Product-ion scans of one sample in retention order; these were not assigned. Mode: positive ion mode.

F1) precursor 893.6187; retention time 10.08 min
m/z:
893.6197; 891.6517; 842.5829; 841.9357; 891.1392; 87.0431; 99.0825; 467.3135; 337.1115; 539.2502; 890.2902; 841.5838; 668.1286; 783.8674; 875.9188; 842.2535; 891.8545; 325.1714; 207.1297; 101.0706; 783.7193; 661.4822
Int.:
1000; 198; 154; 153; 139; 93; 92; 92; 88; 83; 80; 76; 73; 73; 71; 70; 66; 64; 63; 61; 61; 59

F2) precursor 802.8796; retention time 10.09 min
m/z:
802.8770; 800.8875; 801.2121; 800.5468; 87.0434; 783.8643; 175.1311; 783.5336; 325.2266; 438.2890; 337.1013; 115.0747; 203.1295; 799.6350; 801.0486; 583.3978; 784.1995; 800.2296; 466.8023; 784.8813; 795.5522; 554.8582
Int.:
1000; 354; 348; 310; 227; 104; 76; 74; 65; 63; 61; 56; 56; 55; 55; 51; 48; 47; 47; 47; 46; 44

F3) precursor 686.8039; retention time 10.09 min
m/z:
686.7988; 667.7847; 667.4507; 685.1520; 99.0805; 684.4725; 668.1325; 668.4523; 175.1384; 273.1941; 685.2352; 677.4468; 683.9579; 344.9085; 115.0748; 258.1707; 563.3907; 679.4907; 232.1743; 684.7968; 679.4590; 450.1052
Int.:
1000; 206; 142; 123; 117; 92; 90; 83; 79; 56; 55; 54; 52; 51; 50; 49; 47; 47; 46; 45; 43; 39

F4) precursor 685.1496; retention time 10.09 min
m/z:
338.1039; 117.0903; 235.1649; 505.3326; 667.4523; 363.2584; 621.4080; 313.1982; 503.3239; 619.4022; 115.0774; 252.8709; 157.1227; 504.3289; 667.8248; 175.1345; 185.1143; 364.2520; 331.2124; 373.9345; 313.0263; 371.2523
Int.:
1000; 842; 753; 697; 697; 663; 651; 641; 607; 573; 562; 539; 528; 528; 506; 494; 494; 494; 472; 450; 427; 427

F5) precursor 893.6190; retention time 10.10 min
m/z:
893.6209; 891.6390; 891.1321; 841.5759; 337.1046; 891.2045; 891.5495; 87.0430; 115.0722; 784.8506; 667.4662; 890.6333; 175.1322; 794.2975; 157.1251; 365.1393; 725.5876; 824.0629; 890.5882; 890.9240; 117.0894; 475.2943
Int.:
1000; 145; 141; 138; 126; 112; 112; 94; 83; 78; 67; 67; 65; 62; 59; 57; 57; 57; 57; 57; 55; 55

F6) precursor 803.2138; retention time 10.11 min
m/z:
803.2189; 801.5657; 801.2331; 800.8837; 87.0431; 800.5671; 783.8709; 799.5862; 801.6596; 783.5385; 784.2145; 337.1011; 772.0237; 258.1624; 619.4074; 438.2820; 524.3231; 545.3630; 799.5233; 359.2012; 679.4614; 793.5122
Int.:
1000; 378; 371; 367; 290; 215; 111; 99; 99; 92; 92; 87; 83; 81; 75; 72; 72; 69; 69; 68; 68; 68

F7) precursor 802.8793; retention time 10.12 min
m/z:
802.8792; 801.2248; 800.5504; 800.8840; 87.0447; 783.8846; 175.1320; 359.2027; 325.2152; 799.9082; 799.6140; 337.1029; 295.8571; 81.0303; 229.1412; 421.9528; 447.2957; 784.2091; 117.0900; 101.0956; 383.2540; 468.3255
Int.:
1000; 367; 237; 206; 160; 92; 82; 64; 54; 54; 49; 48; 47; 45; 44; 43; 41; 40; 39; 37; 36; 36

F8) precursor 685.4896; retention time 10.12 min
m/z:
667.4504; 668.1204; 685.4824; 621.4247; 99.0796; 505.3282; 117.0875; 258.1629; 447.2973; 313.2010; 409.2718; 683.4487; 274.1769; 244.1632; 680.4697; 681.7885; 273.1901; 667.7862; 679.8069; 215.1492; 267.1854; 408.7595
Int.:
1000; 844; 837; 695; 688; 680; 666; 574; 539; 503; 496; 475; 447; 439; 432; 432; 425; 418; 397; 369; 369; 355

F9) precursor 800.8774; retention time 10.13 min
m/z:
87.0445; 337.1033; 99.0796; 200.1184; 229.1414; 365.1443; 554.3749; 799.2269; 264.1850; 797.5579; 495.3237; 563.3648; 81.0290; 798.8906; 799.2838; 357.2578; 496.3268; 799.3491; 316.1996; 475.2739; 117.0887; 583.3937
Int.:
1000; 776; 576; 560; 560; 560; 560; 512; 504; 496; 480; 424; 408; 400; 376; 368; 368; 368; 360; 360; 344; 344

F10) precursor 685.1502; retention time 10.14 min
m/z:
117.0907; 267.1772; 186.1258; 87.0442; 467.3145; 685.1487; 337.1051; 99.0784; 215.1483; 679.4543; 683.4338; 305.8699; 681.4819; 611.4044; 101.0972; 244.1647; 667.4525; 366.1490; 622.4184; 115.0793; 447.2981; 247.8269
Int.:
1000; 985; 971; 956; 768; 768; 681; 645; 638; 638; 616; 587; 536; 529; 486; 486; 486; 478; 471; 442; 427; 420

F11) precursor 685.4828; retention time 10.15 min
m/z:
117.0914; 81.0314; 305.8691; 683.9434; 87.0469; 186.1213; 267.1767; 302.2047; 389.2455; 273.1826; 325.2119; 563.3790; 667.4578; 681.8646; 505.3530; 679.8023; 215.1523; 244.1673; 325.8931; 175.1335; 99.0807; 681.9261
Int.:
1000; 828; 629; 597; 588; 509; 495; 477; 449; 403; 403; 370; 366; 356; 347; 347; 342; 342; 310; 305; 301; 301

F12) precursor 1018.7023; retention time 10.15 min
m/z:
1018.7039; 1015.6984; 1016.7284; 1016.2259; 1015.2140; 795.5443; 365.1466; 995.1570; 368.1658; 989.2026; 1014.6799; 87.0446; 130.0992; 911.6356; 184.8932; 528.1412; 853.5861; 990.1577; 762.4995; 621.3824; 621.4219; 679.4450
Int.:
1000; 210; 179; 116; 72; 56; 44; 43; 39; 39; 38; 35; 34; 34; 33; 33; 33; 33; 32; 31; 31; 30

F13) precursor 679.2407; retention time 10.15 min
m/z:
365.1343; 337.1032; 366.1382; 677.1233; 677.4130; 677.4478; 676.7880; 338.1069
Int.:
1000; 513; 251; 231; 148; 120; 112; 58

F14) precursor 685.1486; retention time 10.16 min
m/z:
685.1481; 117.0906; 87.0430; 99.0787; 679.4621; 302.2054; 175.1304; 267.1786; 81.0304; 273.1869; 233.1751; 337.1028; 447.2914; 683.4441; 496.3437; 186.1198; 157.1041; 429.2786; 505.3401; 621.4175; 200.1215; 363.9194
Int.:
1000; 726; 562; 456; 392; 383; 348; 320; 309; 302; 293; 274; 263; 253; 249; 244; 224; 224; 224; 216; 214; 212

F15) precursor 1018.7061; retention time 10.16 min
m/z:
1018.7044; 1016.7247; 1015.7092; 1016.2125; 87.0435; 1015.2118; 621.4050; 853.5875; 989.6876; 505.3390; 990.1912; 1015.1224; 274.1768; 912.4750; 995.1874; 1014.7715; 1005.0483; 340.7343; 995.7026; 997.6484; 1016.3028; 337.1029
Int.:
1000; 123; 115; 108; 99; 61; 27; 26; 24; 22; 22; 22; 21; 21; 21; 21; 20; 20; 20; 20; 20; 19

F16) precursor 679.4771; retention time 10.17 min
m/z:
365.1336; 337.1035; 366.1387; 677.4063; 338.1071; 677.4479; 677.1193; 676.7874; 677.7882; 117.0887
Int.:
1000; 454; 211; 158; 109; 108; 101; 86; 46; 41

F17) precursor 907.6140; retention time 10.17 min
m/z:
907.6151; 87.0421; 885.1101; 905.1354; 905.6455; 903.6268; 884.6209; 863.5565; 904.1042; 904.6156; 903.1131; 887.5870; 679.4291; 666.4490; 166.1292; 806.5372; 247.1420; 902.6263; 484.2689; 545.3569; 337.1021; 419.1175
Int.:
1000; 212; 203; 192; 158; 140; 127; 107; 107; 69; 66; 64; 60; 58; 57; 57; 56; 56; 54; 53; 51; 50

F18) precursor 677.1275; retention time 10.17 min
m/z:
365.1350; 337.1035; 366.1390; 677.1181; 338.1090; 675.4547
Int.:
1000; 433; 187; 166; 112; 67

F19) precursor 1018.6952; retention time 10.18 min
m/z:
1018.7014; 1016.2137; 1016.7271; 1015.7095; 1015.2067; 87.0423; 117.0905; 1014.2596; 337.1188; 994.6913; 995.6767; 969.6663; 1014.7183; 795.5394; 447.2962; 157.1222; 175.1349; 989.1704; 258.1629; 1016.5977; 506.3549; 995.1815
Int.:
1000; 271; 250; 227; 155; 46; 42; 41; 33; 31; 31; 28; 28; 27; 26; 24; 21; 21; 20; 20; 19; 19

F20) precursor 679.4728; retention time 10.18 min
m/z:
365.1360; 337.1034; 366.1369; 677.4112; 677.4492; 338.1086; 677.1188; 676.7909; 676.4526; 267.1768; 677.7954; 117.0908
Int.:
1000; 455; 219; 118; 117; 97; 94; 79; 48; 47; 46; 41

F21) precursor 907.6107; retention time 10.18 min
m/z:
907.6172; 905.6306; 905.1367; 885.1135; 337.0916; 904.6080; 87.0417; 885.6273; 554.3724; 903.6374; 365.1373; 873.5898; 159.1378; 903.1065; 903.7485; 864.5703; 887.0947; 904.2921; 629.9786; 101.0725; 647.4066; 904.1101
Int.:
1000; 222; 156; 125; 93; 83; 80; 60; 53; 49; 48; 48; 47; 47; 47; 43; 42; 42; 41; 39; 38; 38

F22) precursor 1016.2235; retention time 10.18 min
m/z:
994.6794; 995.1697; 87.0460; 1013.2124; 203.1309; 81.0313; 795.5184; 563.3815; 1012.7184; 854.6130; 313.1918; 621.4412; 328.7446; 981.9501; 200.1183; 337.1075; 535.3939; 622.4234; 853.5804; 235.1593; 952.6667; 305.1600
Int.:
1000; 585; 459; 452; 444; 422; 415; 407; 393; 385; 363; 333; 326; 326; 311; 311; 304; 296; 296; 289; 289; 281

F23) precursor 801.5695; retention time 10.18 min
m/z:
801.5692; 99.0790; 799.9126; 203.1228; 525.3571; 798.9092; 783.8802; 799.5762; 679.4543; 87.0434; 337.1057; 583.4037; 670.4487; 699.4736; 700.4716; 389.2487; 621.4086; 200.1220; 800.0234; 439.2935; 641.4503; 306.1990
Int.:
1000; 420; 376; 300; 297; 290; 273; 263; 256; 242; 215; 205; 195; 195; 195; 188; 184; 177; 177; 174; 174; 171

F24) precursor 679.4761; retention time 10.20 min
m/z:
365.1359; 337.1054; 366.1395; 677.4117; 677.1203; 676.7883; 338.1079; 247.8336; 117.0894; 81.0312; 496.3324
Int.:
1000; 484; 295; 212; 151; 135; 122; 52; 51; 43; 40

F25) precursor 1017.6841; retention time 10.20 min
m/z:
1017.6882; 1015.7111; 1015.1971; 87.0442; 994.6717; 563.3724; 737.5083; 995.1697; 233.1737; 679.4581; 853.5883; 995.6794; 621.4090; 117.0898; 203.1277; 115.0740; 1013.7429; 796.5568; 1014.7590; 940.6094; 931.0927; 359.2009
Int.:
1000; 301; 235; 116; 95; 92; 89; 87; 80; 77; 60; 56; 52; 51; 51; 50; 49; 48; 45; 44; 43; 42

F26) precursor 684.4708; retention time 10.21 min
m/z:
117.0905; 679.4664; 81.0319; 87.0444; 447.2944; 337.1040; 273.1899; 684.4750; 409.2613; 233.1735; 99.0800; 331.2112; 621.4205; 157.1221; 305.8657; 505.3368; 325.2184; 681.2173; 554.3691; 679.8089; 365.1316; 338.1111
Int.:
1000; 791; 721; 625; 609; 587; 565; 562; 559; 549; 540; 537; 537; 530; 527; 518; 495; 492; 467; 448; 435; 425

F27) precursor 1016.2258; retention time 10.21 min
m/z:
1016.2274; 995.1879; 87.0444; 994.6779; 737.4984; 995.6818; 679.4623; 1013.2163; 313.1978; 99.0816; 255.1576; 506.3423; 911.6306; 175.1309; 563.3867; 331.2032; 1014.3784; 795.5406; 912.6532; 203.1240; 81.0313; 447.2966
Int.:
1000; 358; 344; 287; 169; 160; 155; 151; 147; 136; 129; 122; 116; 113; 109; 107; 107; 100; 100; 96; 91; 91

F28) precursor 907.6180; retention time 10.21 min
m/z:
907.6215; 905.6311; 905.1407; 884.6152; 904.6236; 337.1033; 87.0456; 886.1351; 865.5657; 885.0984; 157.1219; 235.1615; 903.1259; 864.5216; 903.6306; 251.0080; 803.2451; 893.1324; 215.1415; 441.7080; 863.5674; 904.2451
Int.:
1000; 295; 164; 108; 105; 98; 71; 69; 68; 62; 60; 54; 54; 53; 52; 48; 47; 47; 46; 46; 46; 45

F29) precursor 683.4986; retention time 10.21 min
m/z:
366.1411; 365.1370; 338.1071; 87.0451; 117.0914; 496.3261; 679.4588; 337.1037; 447.2949; 505.3354; 563.3754; 680.4647; 680.7166; 438.2919; 175.1341; 467.3116; 101.0957; 267.1776; 621.4142; 99.0819; 233.1740; 496.8282
Int.:
1000; 978; 795; 506; 497; 466; 456; 448; 436; 412; 412; 394; 363; 354; 345; 343; 325; 316; 312; 307; 307; 307

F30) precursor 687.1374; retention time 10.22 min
m/z:
687.1368; 685.4365; 685.1458; 685.4854; 684.8007; 117.0925; 186.1252; 679.4594; 325.2200; 175.1313; 273.1883; 389.2540; 267.1782; 438.2862; 87.0437; 409.2675; 81.0320; 215.1470; 244.1659; 99.0802; 247.8318; 447.2978
Int.:
1000; 97; 75; 59; 41; 36; 33; 29; 27; 25; 25; 25; 24; 24; 22; 22; 21; 21; 20; 20; 19; 19

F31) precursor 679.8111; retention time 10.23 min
m/z:
365.1349; 337.1049; 366.1390; 677.4156; 338.1043; 87.0444; 117.0903; 677.1182; 367.1461; 447.2928; 467.3093; 676.7938; 409.2670; 325.2165; 496.3364; 438.2899; 233.1747; 631.4058; 99.0808
Int.:
1000; 468; 262; 140; 93; 88; 72; 66; 53; 51; 50; 49; 47; 46; 45; 43; 41; 41; 41

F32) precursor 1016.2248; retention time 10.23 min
m/z:
1016.2272; 87.0452; 994.6802; 795.5460; 995.1713; 117.0919; 995.6635; 1012.6995; 563.3760; 911.6326; 679.4478; 1013.2133; 853.5908; 99.0834; 621.4194; 81.0302; 505.3331; 1013.7283; 255.1655; 203.1278; 447.2968; 341.1962
Int.:
1000; 458; 217; 211; 189; 180; 171; 164; 153; 153; 151; 145; 136; 135; 128; 119; 119; 119; 97; 91; 91; 82

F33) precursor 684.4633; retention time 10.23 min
m/z:
679.4709; 186.1241; 684.4668; 157.1219; 99.0796; 621.4167; 175.1342; 389.2544; 117.0908; 505.3408; 344.8986; 496.3286; 467.3083; 101.0957; 409.2649; 380.2444; 87.0437; 331.2224; 325.2188; 81.0320; 215.1461; 563.3795
Int.:
1000; 847; 646; 643; 616; 616; 590; 590; 583; 540; 533; 508; 506; 487; 471; 462; 453; 451; 437; 396; 378; 371

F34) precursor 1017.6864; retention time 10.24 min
m/z:
1017.6868; 1015.7047; 1015.2097; 994.6866; 87.0445; 795.5416; 117.0907; 969.6740; 853.5858; 175.1320; 737.5076; 1013.7415; 995.1679; 337.1052; 1014.2589; 621.4125; 911.6290; 389.2578; 995.6732; 679.4599; 563.3819; 854.5936
Int.:
1000; 302; 240; 109; 82; 72; 68; 67; 63; 59; 59; 58; 56; 55; 54; 53; 52; 48; 44; 39; 36; 36

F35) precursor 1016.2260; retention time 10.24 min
m/z:
1016.2290; 87.0450; 737.5042; 203.1277; 505.3346; 795.5482; 447.3019; 994.6785; 117.0888; 621.4323; 995.1814; 911.6367; 995.7012; 563.3720; 679.4577; 853.5728; 1013.7188; 1014.2457; 175.1312; 445.2759; 969.6655; 177.1215
Int.:
1000; 565; 299; 244; 236; 233; 208; 198; 195; 191; 184; 168; 164; 162; 162; 161; 157; 157; 124; 124; 123; 118

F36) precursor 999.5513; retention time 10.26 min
m/z:
337.1045; 685.4357; 338.1072; 686.4373
Int.:
1000; 185; 179; 95

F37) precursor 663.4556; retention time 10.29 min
m/z:
663.4619; 495.2695; 551.3297; 439.2041; 327.0793; 607.3912; 552.3371; 383.1400; 608.3951; 496.2656; 251.0471; 440.2077; 441.2029; 384.1404; 328.0813; 553.3313; 307.1100; 186.1395; 661.4449; 609.3859; 363.1688; 381.1326
Int.:
1000; 708; 439; 349; 278; 277; 267; 240; 178; 139; 95; 94; 66; 64; 61; 60; 58; 57; 51; 50; 48; 45

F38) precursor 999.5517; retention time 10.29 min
m/z:
337.1052; 338.1092; 685.4369; 686.4427
Int.:
1000; 192; 180; 62

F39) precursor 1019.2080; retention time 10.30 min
m/z:
1019.2106; 1017.6823; 1016.7289; 1016.2267; 1017.2375; 1015.2122; 1015.7026; 737.4985; 795.5482; 679.4641; 563.3764; 911.6281; 621.4180; 995.6919; 853.5858; 995.1497; 995.1881; 505.3366; 389.2536; 994.6776; 87.0439; 1017.0692
Int.:
1000; 219; 111; 105; 49; 49; 41; 40; 35; 32; 24; 23; 22; 20; 19; 17; 17; 16; 16; 13; 13; 12

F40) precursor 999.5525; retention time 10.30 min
m/z:
337.1045; 338.1096; 685.4369; 686.4427
Int.:
1000; 196; 163; 88

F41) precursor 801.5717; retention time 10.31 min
m/z:
801.5682; 117.0899; 447.2922; 737.5032; 795.5549; 438.2831; 583.3923; 325.2184; 81.0309; 99.0813; 409.2623; 796.5582; 383.2615; 496.3281; 157.1235; 87.0427; 555.3791; 526.3530; 621.4205; 797.5636; 101.0970; 759.5082
Int.:
1000; 413; 353; 305; 245; 232; 218; 216; 208; 205; 199; 193; 176; 176; 164; 154; 154; 149; 143; 143; 137; 135

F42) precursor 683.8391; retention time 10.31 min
m/z:
679.4629; 305.8743; 621.4193; 87.0433; 447.2910; 664.4606; 175.1341; 389.2497; 467.3066; 663.4540; 99.0800; 365.1364; 505.3399; 495.2682; 680.4635; 563.3772; 117.0902; 267.1815; 496.8338; 409.2657; 438.2881; 496.3339
Int.:
1000; 620; 613; 579; 519; 514; 511; 505; 486; 463; 461; 455; 448; 438; 432; 390; 385; 365; 361; 331; 325; 324

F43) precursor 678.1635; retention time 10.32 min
m/z:
365.1359; 337.1048; 366.1388; 663.4590; 338.1079; 495.2650; 438.2880; 409.2704; 607.3942; 439.2038; 267.1764; 305.8759; 380.2478; 551.3281; 383.1410; 247.8333; 447.2950; 467.3059; 117.0912; 664.4510; 175.1313; 552.3295
Int.:
1000; 502; 209; 205; 116; 82; 82; 74; 73; 70; 67; 66; 60; 59; 58; 56; 55; 53; 53; 51; 49; 49

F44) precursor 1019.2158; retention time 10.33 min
m/z:
1019.2117; 1016.7342; 1017.6849; 1017.2380; 1016.2250; 1015.7050; 1015.2052; 795.5414; 853.5806; 737.5012; 911.6313; 505.3376; 994.6725; 621.4262; 447.2886; 679.4562; 1016.1528; 995.1851; 854.5853; 371.2403; 995.6888; 87.0458
Int.:
1000; 158; 146; 121; 117; 40; 30; 24; 20; 20; 20; 19; 17; 16; 15; 14; 14; 12; 12; 11; 11; 10

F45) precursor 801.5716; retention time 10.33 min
m/z:
801.5688; 99.0825; 679.4524; 737.5051; 799.9211; 447.2906; 115.0760; 233.1771; 496.8279; 583.3940; 563.3837; 467.3027; 87.0433; 525.8528; 344.8933; 175.1300; 621.4153; 496.3346; 525.3620; 795.5538; 796.5596; 351.2302
Int.:
1000; 310; 272; 263; 261; 251; 235; 199; 189; 187; 185; 178; 174; 171; 169; 166; 160; 157; 149; 149; 144; 141

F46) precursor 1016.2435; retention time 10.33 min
m/z:
1016.2335; 679.4581; 795.5461; 621.4188; 969.6807; 853.5928; 737.5114; 505.3357; 175.1343; 911.6259; 680.4727; 87.0437; 563.3779; 1013.7488; 912.6315; 117.0901; 365.1392; 447.2984; 99.0802; 796.5541; 679.3927; 81.0315
Int.:
1000; 459; 431; 337; 257; 248; 242; 240; 204; 196; 195; 186; 185; 167; 162; 152; 150; 142; 126; 126; 124; 123

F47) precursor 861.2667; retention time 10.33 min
m/z:
861.2667; 803.2319; 859.2744; 857.6639; 803.5581; 859.6121; 802.8928; 803.8973; 117.0920; 854.5847; 737.5216; 858.9506; 337.1081; 467.3225; 371.2440; 858.6369; 858.6812; 87.0425; 525.3400; 583.8948; 496.8337; 687.4730
Int.:
1000; 196; 137; 131; 125; 124; 123; 122; 94; 64; 63; 63; 60; 56; 55; 52; 52; 51; 49; 49; 48; 46

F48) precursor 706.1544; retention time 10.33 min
m/z:
365.1378; 686.8097; 687.1395; 366.1400; 706.1546; 687.4729; 687.8022; 704.4830; 337.1047; 365.0901
Int.:
1000; 254; 245; 242; 186; 112; 68; 62; 59; 56

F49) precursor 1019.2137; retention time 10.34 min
m/z:
1019.2105; 1016.2274; 1017.6881; 1016.7344; 1017.2337; 1015.7007; 1015.2049; 679.4570; 737.5060; 1015.7581; 505.3334; 621.4219; 447.2971; 853.5784; 854.5911; 796.5507; 994.6810; 117.0910; 911.6194; 1016.9211; 1017.4156; 1008.2180
Int.:
1000; 175; 154; 130; 104; 42; 34; 28; 26; 22; 19; 17; 15; 15; 15; 14; 12; 12; 11; 11; 10; 10

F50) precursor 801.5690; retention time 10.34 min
m/z:
801.5599; 467.3140; 795.5447; 679.4590; 496.3294; 380.2476; 525.3459; 331.2106; 554.3719; 738.4975; 99.0800; 429.2847; 447.2944; 737.4924; 409.7712; 799.9227; 796.5555; 621.4219; 487.3322; 563.3760; 389.2478; 612.4276
Int.:
1000; 553; 445; 344; 280; 250; 249; 228; 217; 213; 211; 211; 204; 202; 200; 198; 196; 191; 189; 185; 179; 179

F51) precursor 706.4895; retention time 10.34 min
m/z:
365.1346; 706.4850; 687.1409; 686.7983; 366.1419; 687.4793; 704.9766; 704.4656; 337.1067; 687.8058; 704.8138; 563.3762; 81.0335; 703.8268; 344.9069
Int.:
1000; 324; 233; 216; 191; 135; 71; 64; 61; 56; 51; 50; 45; 44; 43

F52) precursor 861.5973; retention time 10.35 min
m/z:
861.5975; 859.6078; 859.2805; 859.9491; 803.2140; 803.5579; 857.6650; 858.6682; 853.6004; 802.8730; 796.5405; 804.2224; 389.2503; 584.4011; 858.6141; 496.3413; 563.3843; 380.2416; 641.4020; 583.3890; 679.4426; 409.2692
Int.:
1000; 222; 211; 192; 123; 118; 113; 112; 87; 71; 69; 69; 66; 62; 62; 61; 59; 54; 53; 50; 50; 50

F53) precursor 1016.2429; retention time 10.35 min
m/z:
1016.2278; 911.6304; 87.0441; 853.5889; 795.5411; 679.4645; 737.5029; 99.0825; 621.4245; 738.5105; 995.1818; 175.1327; 1014.2648; 505.3353; 117.0931; 389.2613; 1013.7577; 563.3862; 115.0750; 994.7095; 1013.2123; 447.2879
Int.:
1000; 274; 250; 245; 192; 182; 175; 170; 138; 135; 120; 114; 113; 109; 91; 89; 89; 80; 76; 76; 76; 74

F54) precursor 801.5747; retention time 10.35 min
m/z:
801.5700; 438.2882; 101.0964; 795.5524; 737.4947; 583.8962; 525.3546; 563.3751; 621.4248; 99.0797; 505.3311; 496.3277; 87.0431; 467.3139; 554.3650; 380.2456; 583.3914; 679.4604; 409.2693; 496.8353; 267.1763; 325.2163
Int.:
1000; 308; 211; 208; 195; 189; 182; 173; 171; 164; 164; 150; 141; 141; 139; 131; 125; 124; 122; 115; 114; 112

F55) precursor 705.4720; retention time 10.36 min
m/z:
365.1379; 705.4770; 686.8051; 366.1400; 687.1382; 87.0435; 687.8120; 703.8041; 99.0796; 687.4724
Int.:
1000; 332; 194; 186; 162; 67; 53; 53; 52; 46

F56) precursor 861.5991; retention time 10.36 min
m/z:
861.6030; 802.8947; 859.6132; 859.2706; 803.2237; 803.5674; 859.9555; 857.6560; 859.2031; 380.2453; 81.0292; 117.0897; 409.2721; 860.0931; 853.5927; 859.8331; 803.8967; 525.3552; 467.3138; 858.5690; 365.1337; 822.9416
Int.:
1000; 200; 144; 141; 130; 112; 108; 93; 90; 74; 74; 72; 70; 70; 69; 65; 64; 62; 61; 56; 56; 54

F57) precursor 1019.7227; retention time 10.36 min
m/z:
1019.7095; 1018.1857; 1017.6781; 1016.2266; 1016.7329; 1017.2361; 737.4983; 1015.7005; 679.4693; 621.4316; 563.3812; 795.5452; 505.3374; 853.5887; 854.5853; 447.2889; 175.1336; 87.0430; 912.6263; 313.1960; 995.6812; 622.4227
Int.:
1000; 242; 207; 165; 147; 102; 84; 75; 55; 49; 42; 40; 39; 38; 32; 27; 24; 24; 23; 23; 22; 21

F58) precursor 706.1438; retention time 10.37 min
m/z:
365.1355; 706.1484; 366.1378; 687.1448; 686.8057; 687.4758; 704.4778; 704.1566; 117.0902; 703.8192; 337.1023; 87.0443; 367.1453; 687.8102; 302.2083
Int.:
1000; 726; 292; 203; 189; 115; 109; 96; 79; 68; 62; 59; 55; 42; 41

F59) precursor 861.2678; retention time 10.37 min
m/z:
861.2657; 803.2202; 859.6124; 857.6763; 802.8785; 859.2779; 858.6176; 371.2428; 803.5607; 858.5597; 803.8882; 467.3096; 87.0433; 858.6698; 497.3354; 857.9476; 554.8860; 505.3291; 612.9111; 206.1352; 853.5842; 99.0829
Int.:
1000; 297; 195; 130; 113; 111; 67; 58; 56; 54; 53; 53; 52; 49; 44; 44; 42; 41; 41; 38; 37; 33

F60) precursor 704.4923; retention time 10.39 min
m/z:
365.1368; 366.1385; 87.0447; 99.0787; 702.4753; 561.3824; 686.7955; 337.0935; 679.4631; 325.2171; 701.9857; 117.0910; 438.2835; 363.9183; 383.2846
Int.:
1000; 138; 73; 70; 62; 55; 52; 51; 51; 50; 47; 44; 44; 40; 40

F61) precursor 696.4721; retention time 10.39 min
m/z:
696.4745; 87.0435; 257.1703; 693.4665; 117.0914; 175.1313; 365.1331; 101.0983; 692.4565; 467.3045; 351.2282; 337.0956; 559.5331; 313.1989; 496.3350; 533.3320; 621.4191; 362.9403; 438.7866; 694.8148; 247.1698; 480.3397
Int.:
1000; 358; 199; 180; 167; 156; 156; 148; 146; 143; 141; 138; 133; 127; 125; 122; 117; 114; 114; 114; 111; 111

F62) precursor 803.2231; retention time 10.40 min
m/z:
803.2214; 801.5691; 801.2343; 496.3280; 438.2881; 737.5042; 799.5818; 799.9054; 679.4597; 800.5652; 175.1315; 496.8335; 117.0898; 583.3933; 621.4201; 738.5046; 795.5484; 157.1214; 325.2199; 421.9572; 467.3117; 525.3534
Int.:
1000; 205; 131; 34; 31; 27; 23; 23; 23; 23; 22; 21; 21; 21; 21; 20; 20; 20; 19; 19; 19; 19

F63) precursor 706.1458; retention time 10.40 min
m/z:
706.1481; 365.1357; 366.1376; 704.4788; 704.1520; 687.1333; 81.0315; 703.8221; 687.4648; 87.0439; 686.8082; 200.1206; 337.0992; 447.2841; 186.1217; 233.1777; 679.4338
Int.:
1000; 944; 193; 143; 132; 90; 89; 71; 69; 56; 55; 52; 44; 41; 39; 38; 38

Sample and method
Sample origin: Homo sapiens
Mass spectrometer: maXis
Study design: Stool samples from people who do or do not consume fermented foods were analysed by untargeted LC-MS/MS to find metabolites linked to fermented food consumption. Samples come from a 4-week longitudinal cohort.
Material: feces
Dataset: Danone fermentation study
Tags: fecal, fermentation, fermented foods
